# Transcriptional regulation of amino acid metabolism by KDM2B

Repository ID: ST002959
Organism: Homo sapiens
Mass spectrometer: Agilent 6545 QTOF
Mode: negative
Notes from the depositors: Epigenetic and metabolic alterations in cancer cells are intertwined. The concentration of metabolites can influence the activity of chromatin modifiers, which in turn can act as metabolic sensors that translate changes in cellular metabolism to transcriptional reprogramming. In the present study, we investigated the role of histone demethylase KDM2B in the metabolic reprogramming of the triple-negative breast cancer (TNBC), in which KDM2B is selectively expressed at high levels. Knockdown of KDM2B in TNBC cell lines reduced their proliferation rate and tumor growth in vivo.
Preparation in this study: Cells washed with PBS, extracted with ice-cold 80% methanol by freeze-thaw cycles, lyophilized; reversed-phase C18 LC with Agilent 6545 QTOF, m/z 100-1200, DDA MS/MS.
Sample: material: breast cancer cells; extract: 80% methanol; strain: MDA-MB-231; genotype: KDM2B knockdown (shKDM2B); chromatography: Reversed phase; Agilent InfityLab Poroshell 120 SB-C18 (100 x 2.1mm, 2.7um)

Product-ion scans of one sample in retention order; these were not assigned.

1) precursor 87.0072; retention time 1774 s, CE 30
<mz>69.994 72.656 74.147 79.369 87.007</mz>
<I>0.26 0.40 0.25 0.27 1.00</I>

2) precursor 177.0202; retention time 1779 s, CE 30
<mz>51.070 52.999 57.997 75.007 78.957 92.994 100.008 101.004 102.008 113.001 131.015 132.034 133.031 134.026 141.867 146.026 147.029 147.925 158.925 174.009 175.004 177.019</mz>
<I>0.01 0.01 0.02 0.01 0.09 0.03 0.12 1.00 0.01 0.02 0.06 0.02 0.20 0.03 0.04 0.36 0.01 0.01 0.04 0.03 0.17 0.09</I>

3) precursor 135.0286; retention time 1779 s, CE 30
<mz>50.809 53.854 62.534 74.646 75.007 83.367 135.029</mz>
<I>0.51 0.49 0.48 0.48 0.71 0.57 1.00</I>

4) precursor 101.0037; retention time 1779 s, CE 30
<mz>53.826 61.333 71.329 80.282 83.454 101.004</mz>
<I>0.07 0.08 0.15 0.07 0.07 1.00</I>

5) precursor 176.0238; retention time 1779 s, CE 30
<mz>72.992 75.007 78.957 87.024 100.007 101.004 117.035 118.965 130.018 131.014 132.034 133.029 145.028 146.026 146.959 147.965 158.925 174.007</mz>
<I>0.09 0.05 0.07 0.02 0.30 1.00 0.05 0.05 0.02 0.09 0.05 0.11 0.12 0.79 0.44 0.02 0.04 0.05</I>

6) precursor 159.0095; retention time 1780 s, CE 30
<mz>72.043 100.008 101.004 115.019 116.002 116.927 130.983 157.131 159.010</mz>
<I>0.01 0.06 0.16 0.02 0.01 0.01 0.06 0.01 1.00</I>

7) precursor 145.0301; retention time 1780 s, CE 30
<mz>87.024 87.957 101.004 104.139 131.867 145.030</mz>
<I>0.19 0.08 0.31 0.08 0.09 1.00</I>

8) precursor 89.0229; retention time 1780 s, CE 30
<mz>59.012 60.992 71.012 72.992 89.023</mz>
<I>0.09 0.13 0.06 0.14 1.00</I>

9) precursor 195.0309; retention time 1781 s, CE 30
<mz>61.009 75.007 88.007 89.004 116.999 130.991 146.026 158.845 159.168 160.840 162.838 191.002 193.015 195.033</mz>
<I>0.01 0.02 0.01 0.05 0.02 0.04 0.01 0.03 0.01 1.00 0.01 0.02 0.01 0.02</I>

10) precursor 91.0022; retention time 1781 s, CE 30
<mz>54.083 71.849 78.946</mz>
<I>0.65 1.00 0.71</I>

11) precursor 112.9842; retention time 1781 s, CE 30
<mz>52.571 54.711 68.994 84.204 89.267 91.365 91.811 112.985</mz>
<I>0.01 0.02 1.00 0.01 0.02 0.02 0.02 0.04</I>

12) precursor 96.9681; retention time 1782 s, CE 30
<mz>72.927 78.957 79.956</mz>
<I>0.02 1.00 0.13</I>

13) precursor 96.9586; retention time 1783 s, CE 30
<mz>78.957 79.956 80.967 96.958</mz>
<I>0.39 0.05 0.01 1.00</I>

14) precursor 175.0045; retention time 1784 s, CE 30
<mz>72.992 75.007 100.007 101.004 103.061 104.933 117.035 118.965 131.014 132.034 145.029 146.026 146.959 147.963</mz>
<I>0.15 0.09 0.22 0.40 0.01 0.01 0.02 0.09 0.07 0.03 0.21 0.41 1.00 0.02</I>

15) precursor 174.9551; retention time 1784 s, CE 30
<mz>54.085 72.992 75.007 100.008 101.004 117.034 118.964 131.015 132.034 145.029 146.026 146.959</mz>
<I>0.01 0.15 0.07 0.18 0.36 0.03 0.08 0.06 0.02 0.19 0.28 1.00</I>

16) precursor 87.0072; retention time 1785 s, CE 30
<mz>64.263 72.656 87.007</mz>
<I>0.26 0.35 1.00</I>

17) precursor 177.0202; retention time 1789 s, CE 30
<mz>57.997 58.994 78.957 92.995 100.008 101.004 113.001 114.879 119.015 130.017 131.015 132.034 133.029 134.026 141.867 146.026 158.925 174.009 175.004 177.020</mz>
<I>0.03 0.01 0.11 0.03 0.11 1.00 0.03 0.01 0.01 0.02 0.05 0.01 0.19 0.03 0.09 0.41 0.05 0.02 0.18 0.11</I>

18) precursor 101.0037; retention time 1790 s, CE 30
<mz>51.726 57.795 69.436 71.329 75.357 97.485 101.004</mz>
<I>0.07 0.08 0.08 0.18 0.08 0.08 1.00</I>

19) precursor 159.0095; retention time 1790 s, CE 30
<mz>71.940 75.007 89.030 97.063 100.008 101.004 102.987 115.019 116.002 130.982 159.010</mz>
<I>0.01 0.01 0.01 0.02 0.06 0.17 0.01 0.02 0.01 0.05 1.00</I>

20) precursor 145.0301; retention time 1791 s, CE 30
<mz>52.066 87.024 89.968 101.004 105.037 145.030</mz>
<I>0.07 0.25 0.07 0.21 0.08 1.00</I>

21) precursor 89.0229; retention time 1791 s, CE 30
<mz>59.012 60.992 72.992 89.023</mz>
<I>0.10 0.12 0.07 1.00</I>

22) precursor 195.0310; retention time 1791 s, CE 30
<mz>61.009 75.007 89.003 116.999 119.015 130.991 160.840 190.999 193.015 195.030</mz>
<I>0.02 0.02 0.04 0.02 0.01 0.04 1.00 0.01 0.01 0.02</I>

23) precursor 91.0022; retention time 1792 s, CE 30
<mz>64.378 71.882 72.498 72.992 79.641 85.133</mz>
<I>0.64 0.61 1.00 0.74 0.61 0.69</I>

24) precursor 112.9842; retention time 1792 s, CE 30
<mz>68.994 72.052 89.010 112.985</mz>
<I>1.00 0.02 0.02 0.05</I>

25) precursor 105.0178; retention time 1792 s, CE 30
<mz>59.012 72.992 75.007 105.018</mz>
<I>0.17 0.65 0.12 1.00</I>

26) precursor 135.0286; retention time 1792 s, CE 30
<mz>75.007 118.902 130.984</mz>
<I>1.00 0.64 0.77</I>

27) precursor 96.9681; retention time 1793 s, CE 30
<mz>62.032 67.056 72.927 78.957 79.086 79.956 91.023</mz>
<I>0.02 0.02 0.02 1.00 0.02 0.12 0.02</I>

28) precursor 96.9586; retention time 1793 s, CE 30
<mz>51.915 78.957 79.956 96.958</mz>
<I>0.01 0.35 0.05 1.00</I>

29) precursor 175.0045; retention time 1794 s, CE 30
<mz>69.990 72.992 75.007 100.008 101.004 117.035 118.965 130.943 132.034 145.029 146.026 146.959 147.963 160.976 168.092</mz>
<I>0.02 0.16 0.07 0.20 0.37 0.03 0.08 0.05 0.02 0.18 0.38 1.00 0.02 0.01 0.01</I>

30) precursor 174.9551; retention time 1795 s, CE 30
<mz>72.992 75.007 87.024 100.008 101.004 113.881 117.035 118.965 130.018 131.015 145.029 146.026 146.959</mz>
<I>0.17 0.10 0.02 0.20 0.37 0.01 0.04 0.08 0.03 0.07 0.17 0.31 1.00</I>

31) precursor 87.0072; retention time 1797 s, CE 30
<mz>55.640 68.963 79.110 87.007</mz>
<I>0.25 0.24 0.23 1.00</I>

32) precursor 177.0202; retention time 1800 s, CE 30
<mz>57.997 75.007 78.957 100.008 101.004 113.001 131.014 132.034 133.030 134.026 141.867 146.026 147.963 148.956 158.925 174.009 175.004 177.019</mz>
<I>0.02 0.02 0.11 0.13 1.00 0.03 0.07 0.01 0.16 0.02 0.05 0.38 0.01 0.01 0.04 0.03 0.21 0.08</I>

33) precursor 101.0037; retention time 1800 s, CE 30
<mz>72.164 101.004</mz>
<I>0.07 1.00</I>
